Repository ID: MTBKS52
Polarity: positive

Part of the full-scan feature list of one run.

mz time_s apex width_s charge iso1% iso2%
308.089 166 2.4e1 5 - - -
260.158 166 1.6e1 3 - - -
142.964 167 8.1e0 4 - - -
111.022 167 1.8e1 5 - - -
186.958 169 2.8e1 14 - - -
112.014 169 9.1e0 7 - - -
117.940 169 9.1e0 4 - - -
233.151 171 5.5e1 3 - - -
110.015 171 8.1e0 10 - - -
143.958 171 1.1e1 3 - - -
117.932 171 1.0e1 2 - - -
103.038 171 8.1e0 3 - - -
114.972 172 1.5e1 3 - - -
155.001 173 2.6e1 11 - - -
102.093 174 3.6e1 12 - - -
100.508 174 8.9e0 5 - - -
135.106 176 2.0e1 3 - - -
335.116 176 2.1e1 5 - - -
350.064 176 1.8e1 2 - - -
187.961 177 7.1e0 5 - - -
102.016 177 7.1e0 3 - - -
110.018 179 1.0e1 8 - - -
139.025 179 7.1e0 6 - - -
115.966 180 1.3e1 5 - - -
142.970 180 7.1e0 5 - - -
155.006 180 1.9e1 5 - - -
159.961 180 1.2e1 7 - - -
298.098 182 4.5e1 3 - - -
112.958 183 7.0e0 3 - - -
114.972 183 1.4e1 3 - - -
117.936 184 8.4e0 12 - - -
186.962 186 2.4e1 4 - - -
115.970 187 9.1e0 3 - - -
142.965 187 1.0e1 8 - - -
128.952 188 4.4e1 4 - - -
130.965 189 4.5e1 7 - - -
700.162 189 4.2e1 3 - - -
229.157 189 3.5e1 7 - - -
111.019 189 2.9e1 33 - - -
158.002 189 1.4e1 11 - - -
100.508 190 8.1e0 4 - - -
155.004 190 2.3e1 5 - - -
113.963 191 5.4e1 5 - - -
102.019 191 8.5e0 6 - - -
186.960 192 2.4e1 6 - - -
130.062 192 1.4e1 4 - - -
157.999 192 1.1e1 4 - - -
114.975 192 1.1e1 6 - - -
189.072 192 4.9e1 3 - - -
192.067 192 1.6e1 3 - - -
139.967 192 8.6e0 6 - - -
112.017 193 1.2e1 9 - - -
187.930 193 7.1e0 3 - - -
113.062 194 1.0e1 4 - - -
100.511 194 7.8e0 5 - - -
307.165 194 5.2e1 4 - - -
155.000 195 2.3e1 3 - - -
562.244 196 5.0e1 3 - - -
114.971 196 1.7e1 6 - - -
115.968 196 1.7e1 4 - - -
143.964 196 8.1e0 5 - - -
201.009 196 8.1e0 4 - - -
110.022 196 9.1e0 4 - - -
111.986 197 1.2e1 4 - - -
359.233 198 4.1e1 3 - - -
158.005 198 1.2e1 5 - - -
338.091 198 4.6e1 3 - - -
128.951 198 3.6e1 7 - - -
154.997 198 2.0e1 5 - - -
115.964 199 1.2e1 5 - - -
102.014 199 8.5e0 5 - - -
139.022 200 1.1e1 5 - - -
145.930 201 1.3e1 9 - - -
227.171 201 1.3e1 3 - - -
581.157 202 3.3e1 6 1 32 -
102.093 202 2.9e1 8 - - -
100.507 203 8.1e0 3 - - -
139.967 203 7.1e0 4 - - -
171.997 203 7.1e0 6 - - -
128.954 204 4.5e1 18 - - -
341.141 204 8.1e0 4 - - -
155.000 204 2.9e1 6 - - -
112.019 204 1.3e1 6 - - -
110.018 204 9.1e0 11 - - -
112.953 204 8.2e0 4 - - -
130.011 206 7.1e0 4 - - -
693.092 208 1.5e1 5 - - -
316.214 209 8.1e0 2 - - -
111.019 209 3.2e1 12 - - -
437.187 210 1.0e1 5 - - -
185.990 210 9.1e0 4 - - -
156.968 210 8.1e0 6 - - -
139.990 210 6.4e0 4 - - -
143.958 210 7.1e0 5 - - -
116.074 210 7.1e0 3 - - -
117.091 213 2.4e1 2 - - -
115.971 213 1.1e1 4 - - -
114.967 213 6.3e0 5 - - -
186.964 214 3.3e1 4 - - -
457.119 214 1.8e1 5 - - -
110.017 214 1.5e1 6 - - -
279.157 214 8.1e0 3 - - -
186.954 214 2.5e1 5 - - -
201.008 215 1.2e1 11 - - -
117.938 216 9.1e0 9 - - -
612.100 216 7.1e0 4 - - -
603.129 216 4.2e1 4 - - -
681.076 216 2.8e1 4 - - -
158.007 216 1.5e1 6 - - -
580.914 217 2.0e1 4 - - -
634.065 217 3.5e1 4 - - -
115.966 218 1.3e1 20 - - -
438.200 218 4.2e1 5 - - -
130.010 219 7.4e0 5 - - -
212.165 220 1.3e1 2 - - -
111.017 221 3.7e1 3 - - -
102.091 221 2.7e1 10 - - -
565.156 221 1.5e1 4 - - -
142.966 221 1.1e1 6 - - -
182.984 221 9.6e0 4 - - -
185.975 221 7.1e0 3 - - -
128.953 222 5.1e1 15 - - -
186.960 222 3.0e1 10 - - -
112.018 222 1.5e1 11 - - -
147.048 222 8.3e0 4 - - -
100.508 223 1.2e1 6 - - -
130.967 223 4.6e1 10 - - -
743.208 223 3.1e1 3 - - -
115.961 223 1.4e1 4 - - -
111.020 224 3.2e1 7 - - -
114.970 224 1.1e1 8 - - -
169.983 224 9.1e0 6 - - -
158.001 225 1.3e1 4 - - -
110.019 225 1.1e1 2 - - -
408.181 226 2.6e1 4 - - -
275.892 226 8.1e0 3 - - -
724.053 227 2.1e1 3 - - -
1795.378 228 5.1e1 2 - - -
681.068 228 5.1e1 5 - - -
675.090 228 3.3e1 3 1 26 -
1796.351 228 2.2e1 3 - - -
318.033 228 2.1e1 4 - - -
629.135 228 1.9e1 3 - - -
293.127 228 1.5e1 3 - - -
545.122 228 7.4e0 3 - - -
926.104 228 7.1e0 4 - - -
924.154 228 2.0e1 5 - - -
925.133 228 2.0e1 3 - - -
682.080 228 1.9e1 5 - - -
1219.211 228 1.1e1 4 - - -
317.548 228 8.4e0 3 - - -
597.146 229 5.2e1 6 - - -
603.129 229 5.0e1 3 - - -
338.551 229 3.4e1 9 - - -
607.104 229 1.8e1 3 - - -
158.005 229 1.3e1 4 - - -
339.046 229 1.1e1 4 - - -
339.548 229 1.3e1 5 - - -
727.218 230 5.0e1 3 - - -
406.162 230 4.1e1 7 - - -
604.123 230 1.3e1 5 - - -
186.955 230 2.3e1 7 - - -
102.013 230 1.0e1 4 - - -
408.190 231 2.9e1 4 - - -
115.969 231 1.7e1 4 - - -
169.978 231 1.3e1 4 - - -
112.963 231 7.1e0 6 - - -
675.096 232 1.2e1 3 - - -
130.006 232 8.1e0 5 - - -
1145.308 233 5.5e1 2 - - -
600.118 233 3.7e1 4 - - -
599.608 233 2.9e1 4 - - -
591.607 233 1.8e1 4 - - -
128.954 233 3.2e1 6 - - -
111.986 233 1.3e1 3 - - -
1129.321 234 2.4e1 3 - - -
723.094 234 2.1e1 4 - - -
110.023 234 1.3e1 3 - - -
158.004 234 9.1e0 4 - - -
100.513 234 7.1e0 4 - - -
115.965 235 1.1e1 4 - - -
545.040 235 3.0e1 4 - - -
757.219 238 3.5e1 4 - - -
114.972 238 1.0e1 7 - - -
186.956 238 2.7e1 5 - - -
100.508 238 9.1e0 11 - - -
130.969 239 4.2e1 5 - - -
349.136 239 1.3e1 3 - - -
110.019 239 1.1e1 5 - - -
128.951 239 4.2e1 10 - - -
112.015 239 2.0e1 5 - - -
111.983 239 1.7e1 3 - - -
112.957 240 9.0e0 4 - - -
111.020 241 3.4e1 12 - - -
435.989 241 9.1e0 4 - - -
154.999 242 2.5e1 3 - - -
159.965 243 1.2e1 4 - - -
667.078 243 2.7e1 3 - - -
592.617 244 4.2e1 2 - - -
593.128 244 3.8e1 3 - - -
